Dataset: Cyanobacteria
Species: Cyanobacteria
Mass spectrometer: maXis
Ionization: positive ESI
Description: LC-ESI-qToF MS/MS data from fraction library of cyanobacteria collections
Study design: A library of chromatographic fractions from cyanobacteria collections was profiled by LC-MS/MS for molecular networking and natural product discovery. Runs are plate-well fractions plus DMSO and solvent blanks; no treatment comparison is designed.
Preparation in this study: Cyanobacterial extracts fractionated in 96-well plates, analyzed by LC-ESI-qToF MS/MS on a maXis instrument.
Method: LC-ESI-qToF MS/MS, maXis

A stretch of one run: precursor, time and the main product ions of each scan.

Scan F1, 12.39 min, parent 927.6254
SMALL PEAKS (up to 8%): 75.110 137.098 207.095 226.948 313.279 339.135 351.277 362.930 393.299 395.314 430.909 431.281 464.998 533.947 542.354 561.326 565.236 612.482 624.276 627.401 652.416 652.613 653.277 653.325 654.505 658.518 671.370 672.386 757.469 923.591 923.639 924.599 925.506 925.614
MID-SIZE PEAKS (8 to 33%): 651.404
BIG PEAKS (over 33%): 927.615

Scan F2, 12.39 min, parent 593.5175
BIG PEAKS (over 33%): 109.105 130.053 149.129 175.151 218.929 242.247 254.285 264.268 269.303 272.254 282.309 285.212 289.277 293.207 330.242 352.318 425.411 425.497 426.422 436.238 444.487 465.517 497.470 520.488 523.485 527.025 527.495 549.338 553.255 563.502 576.527 590.392 590.453 590.507 591.470 591.488

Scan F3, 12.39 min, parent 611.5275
SMALL PEAKS (up to 8%): 149.139 151.153 199.091 235.089 253.277 277.172 279.290 282.312 303.236 310.312 334.294 357.232 365.207 370.325 383.275 402.390 409.918 435.368 459.214 519.213 520.565 524.483 529.403 541.441 556.475 566.483 577.493 579.407 608.506 608.676 609.383 609.456 609.845
MID-SIZE PEAKS (8 to 33%): 569.390 609.507
BIG PEAKS (over 33%): 611.520

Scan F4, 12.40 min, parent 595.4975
SMALL PEAKS (up to 8%): 100.100 108.091 117.058 135.115 141.090 159.097 161.132 183.087 191.146 226.955 233.149 233.222 241.186 253.147 284.302 294.941 306.342 341.318 362.934 417.436 427.431 430.906 443.422 462.397 479.460 494.570 532.444 542.823 557.491 563.385 570.379 575.500 592.483 593.315
MID-SIZE PEAKS (8 to 33%): 593.509
BIG PEAKS (over 33%): 595.490

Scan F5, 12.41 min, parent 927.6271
SMALL PEAKS (up to 8%): 193.066 226.952 229.146 337.278 353.212 397.174 427.306 433.329 466.535 521.393 563.550 570.298 598.243 599.221 599.451 625.266 652.367 653.415 657.501 672.378 684.580 706.542 719.480 757.529 922.994 923.713 924.584 924.634 925.604 925.874
MID-SIZE PEAKS (8 to 33%): 155.107 651.409 652.412 671.384 925.661
BIG PEAKS (over 33%): 927.616

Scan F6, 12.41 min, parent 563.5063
SMALL PEAKS (up to 8%): 109.101 121.097 123.121 262.282 273.263 281.270 281.297 282.305 296.296 344.912 359.102 365.272 430.915 431.376 432.385 465.444 493.358 495.402 503.422 510.565 521.365 529.285 533.336 556.542 559.206 560.391
MID-SIZE PEAKS (8 to 33%): 158.962 226.947 262.254 294.944 362.926 544.500 560.499 561.417 561.491
BIG PEAKS (over 33%): 563.502

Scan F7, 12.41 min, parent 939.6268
SMALL PEAKS (up to 8%): 128.045 187.060 196.090 305.172 313.169 313.293 360.238 367.275 386.187 421.307 479.304 498.910 569.206 610.352 638.248 683.366 702.896 767.482 768.470 882.760 894.633 909.619 927.595 937.568
MID-SIZE PEAKS (8 to 33%): 146.981 153.090 157.098 158.962 172.114 226.947 307.151 613.143 659.357 663.240 937.674
BIG PEAKS (over 33%): 939.620

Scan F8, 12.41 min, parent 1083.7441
MID-SIZE PEAKS (8 to 33%): 114.024 144.090 233.031 275.201 347.197 349.195 362.925 505.344 507.441 547.838 566.872 585.479 597.499 611.336 615.502 629.644 659.373 676.568 746.472 768.492 771.485 805.361 827.499 857.556 896.843 902.723 955.631 957.357 957.600 1017.657 1037.655 1037.779 1063.573 1080.708
BIG PEAKS (over 33%): 1081.712 1083.731

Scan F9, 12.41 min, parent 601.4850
SMALL PEAKS (up to 8%): 158.957 173.134 175.124 180.956 226.955 235.218 257.188 264.274 280.259 312.293 343.210 349.237 447.219 466.562 488.806 515.244 558.568 567.369 570.840 580.477 599.352 599.964
MID-SIZE PEAKS (8 to 33%): 362.927 597.492
BIG PEAKS (over 33%): 598.490 599.492 601.478

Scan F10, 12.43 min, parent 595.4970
SMALL PEAKS (up to 8%): 143.070 149.137 160.101 168.060 191.034 226.949 279.271 282.311 313.332 323.299 326.880 343.259 353.254 362.926 363.339 373.316 430.921 431.932 441.451 462.954 482.469 489.503 497.469 520.944 525.414 525.469 557.494 561.488 576.500 578.549 584.691 591.569 592.481 593.509 593.584
BIG PEAKS (over 33%): 595.492

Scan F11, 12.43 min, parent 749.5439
SMALL PEAKS (up to 8%): 200.989 216.922 226.952 264.281 303.233 325.216 341.263 360.983 366.152 427.242 444.280 449.386 494.567 495.567 572.540 580.425 586.492 655.628 679.503 746.935
MID-SIZE PEAKS (8 to 33%): 376.254 377.272 426.235 443.274 616.497 709.384 711.393 745.507 746.632 746.839 747.513 747.578
BIG PEAKS (over 33%): 375.251 425.235 746.510 749.536

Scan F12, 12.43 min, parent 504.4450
BIG PEAKS (over 33%): 129.988 184.889 236.233 256.264 264.265 268.305 302.222 320.856 355.172 388.837 489.474 501.346 501.821 502.338 502.453

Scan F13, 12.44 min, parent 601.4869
SMALL PEAKS (up to 8%): 122.094 294.938 295.944 317.173 333.215 343.220 348.225 349.245 362.940 441.924 493.889 532.472 538.525 555.608 557.379 570.884 592.319 596.050 598.039 598.426 598.568 599.398 599.571 599.863
MID-SIZE PEAKS (8 to 33%): 226.953 597.494 598.489 599.497
BIG PEAKS (over 33%): 601.483

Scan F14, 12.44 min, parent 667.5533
MID-SIZE PEAKS (8 to 33%): 158.960 219.212 221.176 221.226 226.951 281.194 344.314 345.224 368.994 391.248 392.929 397.166 415.304 425.285 430.908 447.893 466.253 477.498 510.206 510.567 511.561 597.489 602.470 607.475 636.533 663.517 664.554 664.597 665.431 665.499 665.546
BIG PEAKS (over 33%): 441.311 598.496 635.526 664.520 667.545

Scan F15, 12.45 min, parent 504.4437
SMALL PEAKS (up to 8%): 97.100 111.112 200.952 208.252 226.950 250.253 264.268 275.264 278.257 320.189 321.009 364.926 371.168 388.846 390.864 437.237 439.152 456.995 478.185 485.459 486.416 494.761 499.738 501.342 501.524 502.344 502.447 502.481
BIG PEAKS (over 33%): 504.438

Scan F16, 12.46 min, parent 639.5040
SMALL PEAKS (up to 8%): 135.122 205.036 226.949 341.215 354.343 378.308 397.320 399.310 427.495 432.922 469.978 522.453 572.492 573.433 576.519 595.481 613.434 635.499 636.503
MID-SIZE PEAKS (8 to 33%): 97.080 141.098 173.076 183.072 195.118 227.952 281.150 332.986 383.283 494.566 570.464 574.513 575.498 606.371 637.419
BIG PEAKS (over 33%): 637.505 639.496

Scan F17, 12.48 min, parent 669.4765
SMALL PEAKS (up to 8%): 146.121 163.037 189.124 226.951 228.965 252.268 305.183 335.238 362.923 386.368 413.303 415.237 430.908 431.352 441.265 441.316 442.329 487.307 498.897 534.493 543.480 560.493 592.202 598.483 599.501 600.493 628.990 646.456 652.481 655.584 665.549 666.531 667.276 667.380
MID-SIZE PEAKS (8 to 33%): 667.547
BIG PEAKS (over 33%): 669.470

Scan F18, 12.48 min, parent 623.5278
SMALL PEAKS (up to 8%): 131.076 174.956 191.185 217.104 226.946 254.282 277.232 282.314 311.298 329.274 340.360 352.894 353.302 365.253 368.226 376.444 384.270 399.330 411.305 413.270 553.447 556.631 558.464 559.487 565.470 603.678 613.202 619.478 620.568 621.445 621.878
MID-SIZE PEAKS (8 to 33%): 397.289 398.297 399.290 621.506
BIG PEAKS (over 33%): 623.520

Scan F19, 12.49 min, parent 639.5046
SMALL PEAKS (up to 8%): 137.131 145.086 158.961 226.952 254.292 269.078 279.228 343.189 355.286 365.272 383.264 415.263 482.530 502.476 541.294 553.302 579.470 621.520 635.529 635.566
MID-SIZE PEAKS (8 to 33%): 150.066 183.064 332.151 362.917 363.930 413.278 583.477 619.483 636.523 636.729 637.475 637.527 637.568
BIG PEAKS (over 33%): 639.497

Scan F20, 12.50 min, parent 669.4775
SMALL PEAKS (up to 8%): 141.055 158.967 264.267 296.944 362.923 380.327 389.358 391.245 393.244 397.883 416.371 430.913 439.258 441.317 507.377 530.439 555.833 593.375 597.493 598.499 599.417 600.406 608.917 635.514 636.381 654.578 665.478 666.443 666.494 666.755 667.010 667.359 667.652
MID-SIZE PEAKS (8 to 33%): 667.485 667.541
BIG PEAKS (over 33%): 669.469

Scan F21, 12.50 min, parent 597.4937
SMALL PEAKS (up to 8%): 161.130 216.181 294.210 314.149 315.180 323.313 340.355 352.296 465.217 495.575 499.495 542.554 551.945 553.508 592.125 594.649 595.400
MID-SIZE PEAKS (8 to 33%): 226.950 283.258 430.914 458.954 594.522
BIG PEAKS (over 33%): 595.488

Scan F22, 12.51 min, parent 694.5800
SMALL PEAKS (up to 8%): 118.969 165.013 175.148 226.953 235.088 273.181 277.173 287.132 303.160 324.187 380.323 393.256 479.330 562.898 613.439 630.498 650.530 654.903 688.805 691.516
MID-SIZE PEAKS (8 to 33%): 148.993 315.201 323.199 415.248 417.261 441.261 441.314 466.525 502.708 579.456 588.505 624.555 691.462 692.480 692.539
BIG PEAKS (over 33%): 694.572

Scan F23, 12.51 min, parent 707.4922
BIG PEAKS (over 33%): 148.045 163.039 226.947 256.203 262.248 264.271 265.269 276.186 297.242 334.753 335.041 341.215 362.922 366.353 405.206 424.300 452.517 455.328 465.308 466.543 472.414 479.266 494.559 495.568 581.441 587.518 601.553 619.492 653.620 677.651 687.510 703.584 704.528 704.614 704.686 705.620

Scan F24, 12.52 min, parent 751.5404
MID-SIZE PEAKS (8 to 33%): 162.096 176.034 203.046 213.160 225.115 226.949 280.133 303.142 323.170 359.384 377.267 388.185 430.909 476.359 495.569 497.301 553.372 575.500 576.494 610.494 612.704 615.500 640.573 675.239 690.101 707.515 709.379 710.398 710.955 733.656 747.500 747.548 748.563 749.517 749.566
BIG PEAKS (over 33%): 751.529

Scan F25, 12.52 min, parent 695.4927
SMALL PEAKS (up to 8%): 163.039 226.953 228.959 243.143 247.122 283.330 294.958 313.201 361.228 369.278 409.251 411.282 417.260 420.888 422.887 430.923 441.276 441.315 451.333 464.334 490.860 513.472 587.503 626.474 657.521 676.291 678.584 691.456 691.498 692.491 692.528 693.396 693.565 693.642
MID-SIZE PEAKS (8 to 33%): 693.478
BIG PEAKS (over 33%): 695.491
